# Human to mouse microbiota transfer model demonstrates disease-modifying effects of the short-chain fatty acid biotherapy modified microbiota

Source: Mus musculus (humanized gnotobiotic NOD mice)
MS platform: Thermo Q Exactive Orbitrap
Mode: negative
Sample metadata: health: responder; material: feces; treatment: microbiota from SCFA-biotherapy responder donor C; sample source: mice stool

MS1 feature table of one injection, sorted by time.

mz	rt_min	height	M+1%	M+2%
157.014	18.76	3.6e5	-	-
192.910	18.76	2.6e5	-	-
194.927	18.77	2.2e6	-	-
152.918	18.77	8.9e5	-	-
285.028	18.77	4.2e5	-	-
216.909	18.79	9.0e5	-	-
158.934	18.79	5.0e5	-	-
549.296	18.79	3.5e5	27	-
208.976	18.79	3.3e5	-	-
235.046	18.79	3.0e5	-	-
234.992	18.79	2.8e5	-	-
180.942	18.79	2.7e5	-	-
238.891	18.79	2.6e5	-	-
265.002	18.79	2.3e5	-	-
118.942	18.80	2.3e6	-	-
264.018	18.80	3.2e5	-	-
355.034	18.80	3.1e5	24	-
365.018	18.80	2.5e5	17	-
96.969	18.82	6.0e5	-	-
136.940	18.83	2.5e5	-	-
160.952	19.05	3.9e5	-	-
349.161	19.10	6.7e5	-	-
317.051	19.10	6.0e5	13	-
344.073	19.10	5.3e5	14	-
238.987	19.10	2.9e5	-	-
381.108	19.18	4.5e5	18	7
210.992	19.22	7.8e5	6	6
254.982	19.35	4.1e5	8	-
261.007	19.36	8.6e5	9	5
96.970	19.36	5.7e5	-	-
254.013	19.43	6.8e5	13	-
317.147	19.51	2.9e5	-	-
197.009	19.57	2.3e5	-	-
168.981	19.60	4.5e5	-	-
302.052	19.70	1.2e6	12	3
740.494	19.76	3.4e5	-	-
514.324	19.77	1.3e6	29	6
96.970	19.84	5.5e5	-	-
298.024	19.84	3.1e5	9	-
234.992	19.97	2.3e5	-	-
313.156	20.00	2.3e5	-	-
96.970	20.06	5.4e5	-	-
288.036	20.09	8.3e5	13	-
451.022	20.17	3.0e5	15	11
265.997	20.28	2.3e5	-	-
261.007	20.30	1.1e6	10	6
231.992	20.31	4.6e5	-	-
487.305	20.41	1.2e6	30	34
307.151	20.44	5.1e5	14	-
424.230	20.45	2.0e6	19	4
362.229	20.45	6.6e5	18	-
303.156	20.45	3.0e5	21	-
96.970	20.50	5.6e5	-	-
334.035	20.50	2.5e5	12	-
397.103	20.52	4.2e5	16	-
96.970	20.69	5.4e5	-	-
479.199	20.75	2.9e5	-	-
399.236	20.77	7.6e5	20	-
355.210	20.82	9.8e5	-	-
245.012	20.82	6.6e5	10	5
409.220	20.82	2.9e5	-	-
201.136	20.83	3.1e5	-	-
411.236	20.83	2.4e5	20	-
96.970	20.85	5.3e5	-	-
344.182	20.88	4.6e5	18	-
429.247	20.91	3.9e5	24	-
203.140	20.94	5.9e5	11	-
351.203	20.94	5.6e5	17	-
713.473	20.96	3.5e5	-	-
381.213	20.99	3.4e5	21	-
326.172	21.02	5.1e5	16	-
467.223	21.05	2.8e5	-	-
328.207	21.05	2.3e5	13	-
427.231	21.07	4.4e5	21	-
249.145	21.08	2.5e5	13	-
327.204	21.10	1.4e6	-	-
416.204	21.15	2.7e5	30	-
161.093	21.29	4.1e5	7	-
330.167	21.30	2.6e5	15	-
432.198	21.34	1.4e6	22	5
342.167	21.35	8.8e5	15	3
237.124	21.38	2.9e5	14	-
244.167	21.45	2.8e5	12	-
131.082	21.46	4.3e5	6	-
287.136	21.49	3.2e5	13	-
227.115	21.49	3.2e5	-	-
134.895	21.71	3.0e5	-	-
116.928	21.73	1.2e6	-	-
194.906	21.73	4.3e5	-	-
96.970	22.05	6.1e5	-	-
335.158	22.14	3.3e5	-	-
219.066	22.21	5.1e5	7	-
185.090	22.21	2.7e5	8	-
96.970	22.27	7.0e5	-	-
172.958	22.30	4.8e5	-	-
164.986	22.69	3.6e5	-	-
330.980	22.70	4.9e5	11	9
514.324	23.39	2.4e5	33	-
131.082	23.47	7.9e5	5	-
229.062	23.47	3.6e5	8	-
